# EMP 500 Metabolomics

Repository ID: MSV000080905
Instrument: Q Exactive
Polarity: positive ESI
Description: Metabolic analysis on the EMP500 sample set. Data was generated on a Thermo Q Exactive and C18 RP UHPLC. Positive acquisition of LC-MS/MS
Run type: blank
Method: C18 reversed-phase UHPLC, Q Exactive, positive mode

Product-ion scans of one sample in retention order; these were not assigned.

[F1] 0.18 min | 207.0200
ProductMz    RA
73.065       4
80.948       2
83.061       3
84.960       4
100.081      2
115.964      100
116.972      4
124.087      3
133.975      36
148.088      3
156.991      3
165.102      4
165.114      28
165.991      10
166.098      2
184.002      17
196.900      2

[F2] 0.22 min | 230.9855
ProductMz    RA
87.977       22
90.977       62
104.008      23
108.864      4
119.958      6
120.965      7
121.973      40
148.087      6
149.072      7
162.998      100
165.963      24
187.166      4
189.113      5
190.099      9

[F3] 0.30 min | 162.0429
ProductMz    RA
51.921       4
90.977       33
105.034      10
121.016      83
121.076      8
122.072      11
122.085      7
135.092      7
139.027      100
162.043      92

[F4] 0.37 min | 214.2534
ProductMz    RA
138.893      3
149.940      2
214.253      100

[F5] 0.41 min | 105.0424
ProductMz    RA
58.066       9
64.016       100

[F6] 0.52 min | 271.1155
ProductMz    RA
64.978       6
110.085      5
135.003      32
162.998      26
184.889      8
219.846      6
271.116      100

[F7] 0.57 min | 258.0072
ProductMz    RA
80.948       27
82.067       4
87.909       4
87.977       100
90.903       6
90.977       26
101.886      5
104.008      81
133.077      6
147.015      11
190.021      23

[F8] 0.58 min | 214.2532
ProductMz    RA
59.926       2
214.253      100

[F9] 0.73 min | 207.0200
ProductMz    RA
68.943       3
84.960       2
107.060      2
113.964      7
114.965      2
115.964      100
116.972      5
122.969      6
124.087      3
131.974      6
132.975      5
133.975      36
148.087      5
149.071      3
153.959      3
155.975      5
156.991      6
165.114      8
165.991      10
166.097      5
184.002      17
190.098      11

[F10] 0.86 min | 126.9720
ProductMz    RA
56.965       9
59.061       5
67.935       5
81.034       6
83.013       2
84.960       100
85.076       3
85.946       2
85.963       2
102.970      24
103.956      3
109.029      17
120.981      10
126.972      2

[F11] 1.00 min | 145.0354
ProductMz    RA
59.061       5
62.930       6
81.015       6
84.960       35
85.029       2
85.040       6
90.020       4
97.008       7
99.044       5
102.970      8
103.956      3
104.009      2
120.981      3
121.966      39
122.019      100
145.036      2

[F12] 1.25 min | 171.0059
ProductMz    RA
89.940       2
90.903       11
99.003       8
122.019      54
125.962      2
130.966      6
131.930      14
132.004      21
148.977      11
149.941      38
150.014      100
167.951      2

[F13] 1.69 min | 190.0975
ProductMz    RA
61.888       5
73.029       11
80.948       7
105.963      6
107.060      11
116.966      6
118.087      8
121.966      10
124.921      6
125.071      9
139.982      7
149.024      8
149.942      7
167.977      20
190.096      100

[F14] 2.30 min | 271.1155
ProductMz    RA
59.989       6
61.065       6
77.029       6
80.948       13
81.070       10
90.977       7
97.102       6
164.930      7
192.083      8
201.105      7
217.196      8
271.115      100

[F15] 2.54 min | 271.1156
ProductMz    RA
50.051       3
57.070       5
230.140      5
271.115      100

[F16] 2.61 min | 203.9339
ProductMz    RA
121.016      9
126.055      7
138.055      9
139.027      16
144.066      2
162.043      100
162.907      15
187.099      2

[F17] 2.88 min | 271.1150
ProductMz    RA
99.022       4
125.926      4
139.954      5
148.087      5
184.890      50
225.916      5
230.142      17
271.115      100

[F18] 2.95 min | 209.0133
ProductMz    RA
64.016       2
80.949       6
82.945       6
84.960       5
117.960      25
135.970      11
143.997      2
149.060      7
149.071      2
150.066      100
166.098      3
168.078      7
185.998      2

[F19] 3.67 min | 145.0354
ProductMz    RA
56.965       4
62.930       7
81.015       8
84.960       100
85.963       2
90.020       4
97.008       6
99.044       4
102.970      23
103.956      4
120.981      10
121.966      50
122.019      88

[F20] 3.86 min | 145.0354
ProductMz    RA
56.965       3
62.930       5
71.050       2
81.015       3
84.960       100
85.029       2
85.040       2
85.963       3
97.008       6
99.044       7
102.970      22
103.956      3
120.981      10
121.966      24
122.019      90
127.039      3

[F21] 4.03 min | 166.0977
ProductMz    RA
56.965       2
84.960       100
85.946       2
85.963       5
86.956       2
89.060       6
102.970      22
103.956      3
120.981      11
125.986      3
126.972      9
140.952      4
143.997      6
144.983      5
151.097      3

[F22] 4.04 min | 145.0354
ProductMz    RA
56.965       2
62.930       5
81.015       6
84.960       63
85.029       3
85.040       5
90.020       5
97.008       7
99.044       6
102.970      16
103.956      4
120.981      6
121.966      32
122.019      100
127.039      3
145.035      2

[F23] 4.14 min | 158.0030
ProductMz    RA
55.935       24
56.965       2
72.937       4
78.997       7
88.969       4
90.948       4
97.008       37
106.992      43
107.950      5
111.968      3
114.971      3
115.964      3
125.003      100
125.961      7
128.951      25
129.979      2
135.946      15
146.961      18
153.956      9

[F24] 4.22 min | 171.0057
ProductMz    RA
89.940       4
90.903       18
99.003       9
107.951      4
122.019      63
125.961      6
130.967      14
131.930      20
132.004      25
148.977      25
149.941      56
150.014      100

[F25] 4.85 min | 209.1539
ProductMz    RA
80.948       15
82.945       14
84.960       32
87.044       10
89.060       2
102.970      4
103.076      3
127.863      2
143.997      13
149.060      11
150.066      100
151.070      3
168.077      28
175.097      3
209.154      53

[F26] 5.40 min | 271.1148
ProductMz    RA
80.948       10
172.913      6
193.930      7
230.141      9
251.217      7
271.115      100

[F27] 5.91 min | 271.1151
ProductMz    RA
124.088      5
127.888      4
128.955      4
184.889      47
230.141      10
255.242      4
271.115      100

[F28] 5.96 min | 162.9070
ProductMz    RA
72.937       12
87.044       13
88.994       12
90.977       15
105.033      13
113.964      17
117.981      9
119.010      12
121.016      100
122.060      11
122.070      13
123.079      14
131.974      16
132.991      42
134.986      25
139.027      85
157.985      17

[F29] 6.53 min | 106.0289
ProductMz    RA
56.965       15
60.958       3
64.955       100
67.935       6
74.008       7
83.013       54
84.015       3
86.026       4
87.004       4
88.965       3
90.948       4
92.018       40
95.049       3

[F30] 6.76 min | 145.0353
ProductMz    RA
56.965       3
62.929       7
81.014       2
84.960       100
85.963       2
97.008       5
99.044       5
102.970      24
103.956      4
120.981      11
121.966      43
122.019      70

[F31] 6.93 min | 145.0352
ProductMz    RA
56.965       4
62.929       4
81.015       2
84.960       100
85.029       2
85.963       2
90.020       2
97.008       5
99.044       6
102.970      22
103.956      3
120.981      11
121.966      23
122.019      75
127.039      2

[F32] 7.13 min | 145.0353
ProductMz    RA
56.965       3
62.929       5
81.014       7
84.960       90
85.029       2
85.040       4
85.963       2
90.020       3
97.008       8
99.044       5
102.970      21
103.956      3
104.009      2
120.981      9
121.966      33
122.019      100
145.036      3

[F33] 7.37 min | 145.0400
ProductMz    RA
56.965       3
62.929       8
80.016       3
81.014       14
84.960       64
85.029       3
85.040       8
90.020       10
97.008       7
99.044       4
100.112      3
102.970      15
103.956      4
104.008      2
104.045      2
120.981      7
121.966      51
122.019      100

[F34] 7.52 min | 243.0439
ProductMz    RA
82.945       4
118.086      4
159.969      4
160.964      6
177.979      5
179.002      10
197.012      100
201.201      5
215.023      35

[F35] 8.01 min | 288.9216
ProductMz    RA
65.017       5
66.961       6
80.948       7
89.919       6
90.977       100
141.952      6
208.146      6
220.935      27
242.908      7
271.039      6

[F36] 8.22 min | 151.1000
ProductMz    RA
77.999       9
87.004       100
88.004       36
88.023       20
89.060       35
96.009       11
97.009       26
97.029       4
99.014       4
100.024      3
109.076      3
110.020      4
110.072      8
113.964      30
115.964      7
124.087      4
128.019      17
131.974      13
133.975      4
134.071      4
138.980      3
151.097      6

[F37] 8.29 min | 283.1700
ProductMz    RA
80.948       24
89.060       100
104.958      5
133.086      51
177.113      6
239.148      9

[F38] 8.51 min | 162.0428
ProductMz    RA
56.904       6
78.026       6
98.001       9
116.966      9
121.016      66
139.027      68
139.982      15
162.043      100

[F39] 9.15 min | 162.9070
ProductMz    RA
72.937       8
74.062       6
105.033      14
113.964      7
121.016      100
122.071      14
123.079      9
139.027      99
139.845      6

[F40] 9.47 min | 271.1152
ProductMz    RA
52.929       3
57.070       4
66.887       2
184.890      5
185.004      3
194.900      3
225.110      4
230.140      4
271.115      100

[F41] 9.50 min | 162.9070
ProductMz    RA
98.000       2
113.964      2
121.016      90
121.076      4
122.000      3
122.020      2
122.071      16
122.084      2
123.079      2
139.027      100
140.082      8
162.908      2

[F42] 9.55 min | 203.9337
ProductMz    RA
84.045       3
113.964      2
121.016      10
121.076      2
126.055      5
138.055      7
139.027      19
144.066      2
162.043      100
162.103      3
162.907      23

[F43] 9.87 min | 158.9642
ProductMz    RA
55.935       2
58.066       5
59.061       16
62.929       2
72.081       2
73.029       3
73.076       5
85.040       3
86.061       2
87.092       3
90.977       100
99.055       4
100.076      9
114.066      3
117.066      2
117.960      3
121.966      3
135.982      5

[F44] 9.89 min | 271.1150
ProductMz    RA
64.924       4
114.929      5
124.087      8
145.930      5
148.088      5
184.889      30
230.140      8
231.125      7
271.116      100

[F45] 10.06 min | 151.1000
ProductMz    RA
78.999       8
87.004       14
88.004       100
89.060       2
97.010       57
106.015      3
109.076      2
111.020      26
113.964      5
115.964      18
116.972      3
133.975      12
138.980      11

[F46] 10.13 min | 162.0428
ProductMz    RA
64.988       6
69.034       6
107.864      6
116.071      9
121.016      81
122.083      7
139.027      77
139.982      34
162.043      100

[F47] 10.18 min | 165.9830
ProductMz    RA
69.034       4
83.061       2
84.960       100
102.970      23
107.060      3
120.981      9
124.087      32
125.071      2
125.082      4
125.986      4
142.967      17
143.997      6
148.087      5

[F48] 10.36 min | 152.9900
ProductMz    RA
70.942       9
78.999       7
79.997       8
88.004       98
89.002       100
90.000       5
97.010       51
98.007       48
100.014      35
101.011      29
109.020      4
111.020      15
111.968      22
112.018      20
115.964      23
116.972      5
117.960      18
129.979      9
133.975      13
135.970      12
138.980      8
140.976      10

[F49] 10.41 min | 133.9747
ProductMz    RA
56.965       5
71.029       4
74.938       3
80.995       5
84.960       32
89.002       25
90.001       100
91.001       30
91.023       4
92.950       6
98.007       15
99.006       60
100.006      15
101.011      14
102.970      6
113.964      5
115.964      3
117.960      8
118.961      4
119.957      20
120.965      3
121.957      7

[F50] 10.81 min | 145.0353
ProductMz    RA
56.965       3
62.929       6
84.960       100
85.963       2
97.008       4
99.044       4
102.970      22
103.956      5
120.981      10
121.966      43
122.019      54

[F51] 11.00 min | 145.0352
ProductMz    RA
56.965       4
62.929       3
84.960       100
85.963       2
97.008       4
99.044       6
102.970      25
103.956      2
120.981      10
121.966      15
122.019      47

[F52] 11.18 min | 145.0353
ProductMz    RA
56.965       3
84.960       100
85.963       3
97.008       3
99.044       6
102.970      24
120.981      10
121.966      11
122.019      51
127.039      2

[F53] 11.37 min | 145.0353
ProductMz    RA
56.965       4
84.960       100
85.963       2
97.008       4
99.044       5
102.970      25
120.981      11
121.966      8
122.019      51

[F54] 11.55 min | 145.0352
ProductMz    RA
56.965       3
84.960       100
85.963       2
97.008       4
99.044       5
102.970      24
120.981      11
121.966      7
122.019      51

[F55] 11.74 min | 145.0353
ProductMz    RA
56.965       3
84.960       100
85.963       2
97.008       4
99.044       4
102.970      23
120.981      11
121.966      5
122.019      54

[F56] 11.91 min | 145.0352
ProductMz    RA
56.965       3
84.960       100
85.963       3
97.008       4
99.044       5
102.970      26
120.981      11
121.966      5
122.019      50
